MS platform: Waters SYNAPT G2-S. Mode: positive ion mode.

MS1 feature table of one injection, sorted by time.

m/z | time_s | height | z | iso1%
130.958 | 807 | 1.8e3 | - | -
133.063 | 807 | 1.6e3 | - | -
206.886 | 807 | 3.1e2 | - | -
108.962 | 811 | 2.3e3 | - | -
241.883 | 811 | 2.1e3 | - | -
156.890 | 811 | 2.1e3 | - | -
213.889 | 811 | 1.8e3 | - | -
204.889 | 811 | 1.1e3 | - | -
185.885 | 811 | 6.0e2 | - | -
150.936 | 811 | 4.2e2 | - | -
242.883 | 816 | 6.0e2 | - | -
130.008 | 816 | 2.2e2 | - | -
121.958 | 819 | 9.7e2 | - | -
246.862 | 819 | 5.0e2 | - | -
179.990 | 819 | 3.7e2 | - | -
111.968 | 824 | 1.8e3 | - | -
136.462 | 824 | 6.3e2 | - | -
145.929 | 824 | 4.8e2 | - | -
128.951 | 824 | 3.6e2 | - | -
154.991 | 824 | 3.2e2 | - | -
186.956 | 824 | 3.0e2 | - | -
162.937 | 824 | 2.8e2 | - | -
201.887 | 827 | 1.4e3 | - | -
124.956 | 827 | 1.3e3 | - | -
247.892 | 827 | 1.0e3 | - | -
197.911 | 827 | 9.0e2 | - | -
219.898 | 827 | 8.9e2 | - | -
258.885 | 827 | 7.5e2 | - | -
196.410 | 827 | 5.7e2 | - | -
100.932 | 827 | 5.3e2 | - | -
138.958 | 827 | 3.9e2 | - | -
248.892 | 827 | 3.1e2 | - | -
196.912 | 831 | 1.8e3 | - | -
135.992 | 831 | 1.3e3 | - | -
275.888 | 831 | 1.3e3 | - | -
218.867 | 831 | 7.8e2 | - | -
295.837 | 831 | 5.1e2 | - | -
160.964 | 831 | 4.5e2 | - | -
440.823 | 831 | 4.4e2 | - | -
293.856 | 831 | 4.1e2 | - | -
124.976 | 831 | 4.1e2 | - | -
151.947 | 831 | 3.5e2 | - | -
185.893 | 831 | 3.5e2 | - | -
325.871 | 831 | 3.1e2 | - | -
171.420 | 831 | 3.1e2 | - | -
226.393 | 831 | 3.0e2 | - | -
297.874 | 831 | 2.8e2 | - | -
358.843 | 831 | 2.5e2 | - | -
248.905 | 831 | 2.5e2 | - | -
390.817 | 831 | 2.4e2 | - | -
451.787 | 831 | 1.9e2 | - | -
262.857 | 835 | 2.1e3 | - | -
150.914 | 835 | 1.0e3 | - | -
234.863 | 835 | 1.0e3 | - | -
367.825 | 835 | 9.4e2 | - | -
217.859 | 835 | 7.0e2 | - | -
240.391 | 835 | 5.9e2 | - | -
187.405 | 835 | 5.0e2 | - | -
129.982 | 835 | 4.4e2 | - | -
453.785 | 835 | 3.7e2 | - | -
176.932 | 835 | 3.7e2 | - | -
174.939 | 835 | 3.6e2 | - | -
173.868 | 835 | 3.5e2 | - | -
210.408 | 835 | 3.3e2 | - | -
347.818 | 835 | 3.3e2 | - | -
233.876 | 835 | 3.0e2 | - | -
181.071 | 835 | 2.0e2 | - | -
479.752 | 835 | 1.8e2 | - | -
411.755 | 839 | 1.1e3 | 1 | 37
219.930 | 839 | 8.6e2 | - | -
392.814 | 839 | 7.0e2 | - | -
128.971 | 839 | 5.9e2 | - | -
192.937 | 839 | 5.5e2 | - | -
193.946 | 839 | 5.5e2 | - | -
310.939 | 839 | 4.6e2 | - | -
396.789 | 839 | 4.5e2 | - | -
110.961 | 839 | 4.2e2 | - | -
305.866 | 839 | 3.2e2 | - | -
204.948 | 839 | 3.0e2 | - | -
201.926 | 839 | 3.0e2 | - | -
460.809 | 839 | 2.2e2 | - | -
361.819 | 839 | 2.1e2 | - | -
276.883 | 843 | 8.0e2 | - | -
194.115 | 843 | 5.5e2 | - | -
112.978 | 843 | 4.9e2 | - | -
263.871 | 843 | 4.4e2 | - | -
182.932 | 843 | 3.2e2 | - | -
202.894 | 843 | 3.0e2 | - | -
183.919 | 843 | 2.9e2 | - | -
183.959 | 843 | 2.8e2 | - | -
269.876 | 843 | 2.7e2 | - | -
157.898 | 843 | 2.6e2 | - | -
337.857 | 843 | 2.2e2 | - | -
303.883 | 847 | 9.4e2 | - | -
172.862 | 847 | 6.8e2 | - | -
348.886 | 847 | 6.2e2 | - | -
260.860 | 847 | 3.8e2 | - | -
234.942 | 847 | 3.6e2 | - | -
311.835 | 847 | 3.3e2 | - | -
220.903 | 847 | 2.6e2 | - | -
297.833 | 847 | 2.4e2 | - | -
425.832 | 847 | 2.2e2 | - | -
228.897 | 847 | 1.9e2 | - | -
408.851 | 852 | 5.0e2 | - | -
149.927 | 852 | 3.2e2 | - | -
252.904 | 852 | 2.9e2 | - | -
207.985 | 852 | 2.3e2 | - | -
132.969 | 852 | 1.4e2 | - | -
192.922 | 855 | 7.6e2 | - | -
325.054 | 855 | 2.4e2 | - | -
130.977 | 855 | 2.4e2 | - | -
394.795 | 855 | 2.1e2 | - | -
258.895 | 858 | 1.5e2 | - | -
409.761 | 863 | 3.5e2 | - | -
385.832 | 863 | 3.1e2 | - | -
193.941 | 863 | 2.9e2 | - | -
224.906 | 863 | 2.2e2 | - | -
220.928 | 867 | 5.6e2 | - | -
196.412 | 867 | 2.2e2 | - | -
154.966 | 867 | 2.2e2 | - | -
168.917 | 871 | 6.9e2 | - | -
219.935 | 875 | 3.2e2 | - | -
407.824 | 879 | 3.2e2 | - | -
261.917 | 883 | 3.2e2 | - | -
